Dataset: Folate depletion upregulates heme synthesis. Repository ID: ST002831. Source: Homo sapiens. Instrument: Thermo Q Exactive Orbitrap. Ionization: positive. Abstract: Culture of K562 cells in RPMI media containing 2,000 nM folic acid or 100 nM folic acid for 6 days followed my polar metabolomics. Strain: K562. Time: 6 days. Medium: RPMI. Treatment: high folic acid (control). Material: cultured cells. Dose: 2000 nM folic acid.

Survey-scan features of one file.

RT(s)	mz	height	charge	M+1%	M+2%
749	712.220	1.0e5	-	-	-
751	337.017	2.6e5	-	-	-
753	315.035	1.4e6	1	14	-
753	424.102	7.5e5	1	15	-
753	424.073	6.1e5	-	-	-
753	332.061	3.4e5	1	18	-
753	210.040	2.6e5	-	-	-
753	407.046	1.3e5	-	-	-
753	744.680	9.9e4	-	-	-
758	425.076	1.1e5	-	-	-
760	369.250	9.8e5	1	21	-
760	185.129	5.2e5	2	21	-
760	125.071	4.0e5	-	-	-
760	241.119	3.8e5	1	11	-
762	129.139	2.6e5	-	-	-
764	146.165	1.4e6	1	10	-
766	340.063	4.1e5	-	-	-
766	259.129	2.5e5	-	-	-
766	358.254	1.1e5	-	-	-
769	115.087	7.5e5	-	-	-
771	357.250	5.5e5	-	-	-
771	988.646	3.1e5	-	-	-
771	179.129	2.4e5	2	24	-
771	934.667	1.8e5	-	-	-
771	988.942	1.5e5	-	-	-
773	258.110	1.2e6	-	-	-
773	372.036	6.0e5	1	11	16
773	306.076	3.9e5	-	-	-
773	933.722	3.3e5	-	-	-
773	309.129	1.9e5	-	-	-
773	129.066	1.3e5	-	-	-
773	342.140	1.2e5	-	-	-
773	422.093	1.2e5	-	-	-
775	262.051	3.4e5	-	-	-
775	988.587	3.4e5	-	-	-
775	933.945	2.1e5	-	-	-
775	933.555	1.8e5	3	172	-
775	933.666	1.7e5	3	89	-
775	422.037	1.6e5	-	-	-
775	618.989	1.0e5	-	-	-
777	405.010	1.1e6	1	10	-
777	561.945	6.1e5	1	10	-
777	598.069	5.6e5	1	16	-
777	545.966	3.4e5	1	29	19
777	933.777	2.9e5	-	-	-
777	988.764	2.7e5	-	-	-
777	603.025	2.6e5	1	15	-
777	988.705	2.4e5	-	-	-
777	988.470	2.0e5	-	-	-
777	152.057	1.8e5	-	-	-
777	563.978	1.7e5	-	-	-
777	581.042	1.6e5	-	-	-
777	250.038	1.4e5	-	-	-
780	988.529	2.6e5	-	-	-
782	933.834	2.9e5	-	-	-
782	583.928	2.0e5	-	-	-
782	393.078	1.8e5	-	-	-
782	545.983	1.3e5	-	-	-
784	243.158	4.3e5	2	25	-
784	988.824	2.1e5	-	-	-
784	494.108	1.4e5	-	-	-
786	455.082	5.6e5	1	14	-
786	933.611	2.4e5	-	-	-
786	157.170	1.8e5	-	-	-
786	988.411	1.8e5	-	-	-
786	884.739	1.5e5	-	-	-
786	884.685	1.3e5	-	-	-
786	335.145	1.2e5	-	-	-
786	989.647	1.1e5	-	-	-
788	161.129	8.3e5	1	8	-
788	144.102	4.3e5	-	-	-
788	229.118	2.2e5	-	-	-
788	884.526	1.6e5	-	-	-
791	934.668	1.0e5	-	-	-
793	185.092	1.9e5	-	-	-
795	155.082	4.7e5	-	-	-
795	137.065	2.5e5	-	-	-
797	988.587	2.5e5	-	-	-
797	72.081	1.8e5	-	-	-
799	612.695	4.4e5	-	-	-
799	137.076	3.2e5	-	-	-
799	612.911	2.7e5	-	-	-
799	137.028	1.4e5	-	-	-
801	857.871	1.0e5	-	-	-
804	659.672	7.3e5	-	-	-
804	612.838	4.6e5	-	-	-
804	137.114	1.5e5	-	-	-
804	715.227	1.5e5	-	-	-
806	659.979	6.9e5	-	-	-
806	779.429	4.9e5	-	-	-
806	714.393	4.5e5	-	-	-
806	612.552	2.7e5	-	-	-
806	779.338	2.6e5	-	-	-
806	189.087	2.0e5	-	-	-
806	780.064	1.3e5	-	-	-
806	316.189	1.3e5	-	-	-
806	137.081	1.2e5	-	-	-
806	396.015	1.0e5	-	-	-
808	714.644	1.3e6	-	-	-
808	714.560	1.2e6	3	69	-
808	714.727	1.1e6	-	-	-
808	659.749	8.0e5	-	-	-
808	714.477	7.6e5	3	147	-
808	779.701	5.8e5	-	-	-
808	138.068	5.8e5	-	-	-
808	779.610	5.8e5	-	-	-
808	715.061	4.3e5	-	-	-
808	659.518	2.6e5	-	-	-
808	857.172	2.2e5	2	78	-
808	571.916	1.6e5	-	-	-
808	656.362	1.0e5	-	-	-
810	659.826	1.0e6	-	-	-
810	659.903	7.5e5	-	-	-
810	289.140	6.6e5	1	15	-
810	714.978	6.0e5	-	-	-
810	779.520	5.8e5	-	-	-
810	660.057	5.6e5	-	-	-
810	659.595	3.9e5	-	-	-
810	779.793	3.6e5	-	-	-
810	779.884	2.9e5	-	-	-
810	857.371	2.4e5	-	-	-
810	857.271	2.1e5	-	-	-
810	571.982	1.8e5	-	-	-
810	660.287	1.0e5	-	-	-
812	304.066	1.0e6	1	13	-
812	367.135	6.3e5	1	12	-
812	360.033	6.1e5	-	-	-
812	234.077	5.2e5	-	-	-
812	612.766	4.4e5	-	-	-
812	612.624	3.1e5	-	-	-
812	276.072	3.1e5	-	-	-
812	366.041	2.9e5	-	-	-
812	286.056	2.8e5	-	-	-
812	612.982	2.1e5	-	-	-
812	665.129	2.1e5	-	-	-
812	857.471	1.8e5	-	-	-
812	258.061	1.7e5	-	-	-
812	360.024	1.6e5	-	-	-
812	137.115	1.6e5	-	-	-
812	382.006	1.6e5	-	-	-
812	250.051	1.5e5	-	-	-
812	401.051	1.4e5	-	-	-
812	194.045	1.3e5	-	-	-
812	261.121	1.2e5	-	-	-
812	262.051	1.1e5	-	-	-
815	212.056	1.1e5	-	-	-
817	215.103	1.3e5	-	-	-
819	660.135	2.5e5	-	-	-
819	857.572	1.8e5	-	-	-
819	137.029	1.1e5	-	-	-
821	137.077	3.6e5	-	-	-
823	355.155	2.3e5	-	-	-
825	255.098	2.7e5	-	-	-
828	144.982	1.8e5	-	-	-
828	89.107	1.3e5	-	-	-
832	991.249	1.0e5	-	-	-
834	137.077	1.7e5	-	-	-
836	129.103	2.4e5	-	-	-
836	191.077	1.6e5	-	-	-
836	226.087	1.2e5	-	-	-
839	155.127	6.9e5	-	-	-
839	317.062	4.2e5	1	13	-
839	137.104	3.7e5	-	-	-
839	84.081	2.5e5	-	-	-
839	169.095	2.2e5	-	-	-
839	225.053	1.5e5	-	-	-
839	358.201	1.5e5	-	-	-
845	553.208	1.0e5	2	43	-
847	779.520	1.1e5	-	-	-
858	136.950	1.1e5	-	-	-
860	236.897	1.7e5	-	-	-
860	612.695	1.4e5	-	-	-
860	70.065	1.0e5	-	-	-
863	175.109	4.6e5	-	-	-
863	258.110	2.6e5	-	-	-
863	245.113	1.9e5	-	-	-
865	175.131	1.6e5	-	-	-
865	252.997	1.0e5	-	-	-
867	169.134	1.1e5	-	-	-
869	175.111	1.0e6	-	-	-
869	175.127	8.2e5	-	-	-
869	175.134	1.7e5	-	-	-
869	228.232	1.4e5	-	-	-
869	109.101	1.1e5	-	-	-
871	218.187	6.5e5	1	12	-
871	175.180	3.5e5	-	-	-
871	231.077	1.3e5	-	-	-
871	275.040	1.2e5	-	-	-
871	431.142	1.1e5	-	-	-
874	197.101	1.1e6	-	-	-
874	175.112	9.9e5	-	-	-
874	371.213	3.7e5	-	-	-
874	235.048	2.5e5	-	-	-
874	409.160	1.9e5	-	-	-
874	393.195	1.7e5	-	-	-
874	175.102	1.5e5	-	-	-
874	387.178	1.2e5	-	-	-
876	130.098	1.6e6	1	6	-
876	349.231	1.2e6	1	17	-
876	386.207	1.1e6	1	13	6
876	116.071	1.0e6	1	7	-
876	219.083	5.5e5	-	-	-
876	213.066	3.1e5	-	-	-
876	184.124	1.9e5	-	-	-
876	714.643	1.7e5	-	-	-
876	179.091	1.7e5	-	-	-
876	241.065	1.3e5	-	-	-
878	157.109	3.5e5	-	-	-
878	219.109	2.6e5	-	-	-
878	114.103	1.4e5	-	-	-
880	152.048	7.9e5	-	-	-
880	254.093	3.5e5	-	-	-
880	154.045	2.5e5	-	-	-
880	203.223	1.6e5	-	-	-
880	253.096	1.2e5	-	-	-
882	215.223	1.4e5	-	-	-
882	659.594	1.2e5	-	-	-
884	175.132	2.1e5	-	-	-
884	175.058	2.1e5	-	-	-
889	252.163	7.0e5	2	23	-
889	175.104	1.0e5	-	-	-
891	155.107	1.3e5	-	-	-
891	714.812	1.2e5	-	-	-
893	119.086	1.2e5	-	-	-
897	659.749	1.1e5	-	-	-
900	714.561	1.0e5	-	-	-
902	130.933	2.5e5	-	-	-
906	236.897	2.3e5	-	-	-
908	128.954	3.9e5	-	-	-
917	119.086	1.2e5	-	-	-
932	96.958	1.1e5	-	-	-
935	170.926	1.1e5	-	-	-
937	139.018	2.1e5	-	-	-
937	163.072	1.4e5	-	-	-
941	128.954	4.0e5	-	-	-
963	284.197	1.2e5	-	-	-
963	146.981	1.1e5	-	-	-
970	119.086	1.0e5	-	-	-
985	74.097	1.2e6	-	-	-
985	119.086	1.2e5	-	-	-
1000	119.082	1.7e5	-	-	-
1002	97.992	3.3e5	-	-	-
1007	74.097	1.3e6	-	-	-
1016	128.954	4.3e5	-	-	-
1020	143.040	3.1e5	-	-	-
1035	119.086	1.0e5	-	-	-
1037	74.097	1.2e6	-	-	-
1037	147.077	5.7e5	-	-	-
1042	97.992	3.4e5	-	-	-
1042	139.018	2.1e5	-	-	-
1044	147.077	6.2e5	1	5	-
1046	119.086	1.0e5	-	-	-
1048	97.992	3.2e5	-	-	-
1053	74.097	7.9e5	-	-	-
1062	128.954	4.6e5	-	-	-
1070	119.086	1.1e5	-	-	-
1075	74.097	1.2e6	-	-	-
1077	89.108	1.7e5	-	-	-
1079	141.139	1.0e5	-	-	-
1081	102.013	1.5e5	-	-	-
1092	374.904	1.1e5	-	-	-
1097	120.024	1.0e5	-	-	-
1099	135.077	3.1e5	-	-	-
1107	105.066	1.7e5	-	-	-
1110	143.040	3.7e5	-	-	-
1110	75.055	3.7e5	-	-	-
1112	296.926	1.3e5	-	-	-
1112	302.869	1.0e5	-	-	-
1116	74.097	1.0e6	-	-	-
1116	242.914	1.1e5	-	-	-
1116	119.086	1.0e5	-	-	-
1118	250.051	1.8e5	-	-	-
1118	480.822	1.3e5	-	-	-
1121	652.759	1.5e5	-	-	-
1121	586.787	1.3e5	-	-	-
1127	162.929	3.5e5	-	-	-
1129	128.948	7.9e5	-	-	-
1129	128.992	3.8e5	-	-	-
1129	180.964	2.3e5	-	-	-
1129	128.963	2.1e5	-	-	-
1129	136.950	1.8e5	-	-	-
1129	166.975	1.5e5	-	-	-
1129	317.192	1.0e5	-	-	-
1131	128.948	1.1e6	-	-	-
1131	202.922	6.0e5	-	-	-
1131	162.954	2.0e5	-	-	-
1131	144.928	1.5e5	-	-	-
1136	128.914	5.9e5	-	-	-
1136	234.929	4.5e5	-	-	-
1136	268.893	4.0e5	-	-	-
1136	546.794	1.8e5	-	-	-
1136	853.793	1.7e5	-	-	-
1136	487.869	1.5e5	-	-	-
1136	274.935	1.3e5	-	-	-
1138	499.829	1.3e6	-	-	-
1138	420.867	1.3e6	-	-	-
1138	360.878	1.1e6	-	-	-
1138	550.839	1.0e6	-	-	-
1138	354.895	9.3e5	-	-	-
1138	548.866	8.7e5	-	-	-
1138	128.960	8.4e5	-	-	-
1138	477.847	7.6e5	-	-	-
1138	906.777	7.4e5	-	-	-
1138	844.776	7.3e5	-	-	-
1138	696.820	6.3e5	-	-	-
1138	643.839	6.3e5	-	-	-
1138	455.865	5.8e5	-	-	-
1138	928.759	5.8e5	-	-	-
1138	234.908	5.7e5	-	-	-
1138	780.803	5.4e5	-	-	-
1138	316.188	5.2e5	-	-	-
1138	274.898	5.0e5	-	-	-
1138	855.767	4.1e5	-	-	-
1138	813.775	4.0e5	-	-	-
1138	727.821	3.9e5	-	-	-
1138	128.945	3.9e5	-	-	-
1138	425.868	3.6e5	-	-	-
1138	751.775	3.2e5	-	-	-
1138	615.814	3.0e5	-	-	-
1138	793.766	2.9e5	-	-	-
1138	917.767	2.9e5	-	-	-
1138	403.886	2.9e5	-	-	-
1138	540.350	2.8e5	-	-	-
1138	932.704	2.8e5	-	-	-
1138	572.823	2.7e5	-	-	-
1138	307.896	2.6e5	-	-	-
1138	128.937	2.6e5	-	-	-
1138	677.813	2.6e5	-	-	-
1138	542.323	2.5e5	-	-	-
1138	128.940	2.5e5	-	-	-
1138	769.812	2.4e5	-	-	-
1138	666.323	2.3e5	-	-	-
1138	436.357	2.3e5	-	-	-
1138	877.748	2.2e5	-	-	-
1138	517.865	2.0e5	-	-	-
1138	394.366	1.8e5	-	-	-
1138	689.775	1.8e5	-	-	-
1138	694.847	1.8e5	-	-	-
1138	959.758	1.7e5	-	-	-
1138	562.330	1.6e5	2	77	-
1138	480.822	1.6e5	-	-	-
1138	378.879	1.6e5	-	-	-
1138	761.295	1.6e5	2	74	-
1138	234.820	1.2e5	-	-	-
1140	782.776	1.4e6	-	-	-
1140	519.840	1.4e6	-	-	-
1140	804.760	1.4e6	1	13	-
1140	466.842	1.3e6	-	-	-
1140	466.856	1.2e6	-	-	-
1140	561.829	1.1e6	1	11	-
1140	581.839	1.1e6	-	-	-
1140	413.860	1.0e6	-	-	-
1140	539.848	1.0e6	-	-	-
1140	742.758	1.0e6	-	-	-
1140	826.740	9.7e5	-	-	-
1140	605.793	9.4e5	-	-	-
1140	497.856	9.1e5	-	-	-
1140	623.829	8.8e5	-	-	-
1140	603.821	8.8e5	-	-	-
1140	342.886	8.4e5	-	-	-
1140	634.820	8.2e5	-	-	-
1140	822.794	7.6e5	-	-	-
1140	656.803	7.3e5	-	-	-
1140	612.838	7.3e5	-	-	-
1140	583.812	6.6e5	-	-	-
1140	718.803	6.5e5	-	-	-
1140	707.811	6.4e5	-	-	-
1140	729.794	6.3e5	-	-	-
1140	749.803	6.3e5	-	-	-
1140	791.794	6.3e5	-	-	-
1140	716.830	6.1e5	-	-	-
1140	645.811	5.9e5	-	-	-
1140	212.936	5.3e5	-	-	-
1140	771.785	4.9e5	-	-	-
1140	740.786	4.7e5	-	-	-
1140	870.702	4.7e5	-	-	-
1140	802.785	4.7e5	-	-	-
1140	848.721	4.5e5	-	-	-
1140	685.829	4.4e5	-	-	-
1140	308.886	4.4e5	-	-	-
1140	866.760	4.3e5	-	-	-
1140	398.885	4.0e5	-	-	-
1140	559.856	3.9e5	-	-	-
1140	447.348	3.6e5	-	-	-
1140	875.775	3.2e5	-	-	-
1140	572.806	3.1e5	-	-	-
1140	897.758	3.0e5	-	-	-
1140	910.722	3.0e5	-	-	-
1140	837.723	2.9e5	-	-	-
1140	864.785	2.8e5	-	-	-
1140	939.749	2.8e5	-	-	-
1140	414.850	2.6e5	-	-	-
1140	888.740	2.5e5	-	-	-
1140	371.882	2.5e5	-	-	-
1140	835.758	2.5e5	-	-	-
1140	464.857	2.1e5	-	-	-
1140	795.738	2.0e5	-	-	-
1140	84.964	2.0e5	-	-	-
1140	822.742	1.9e5	-	-	-
1140	520.340	1.8e5	-	-	-
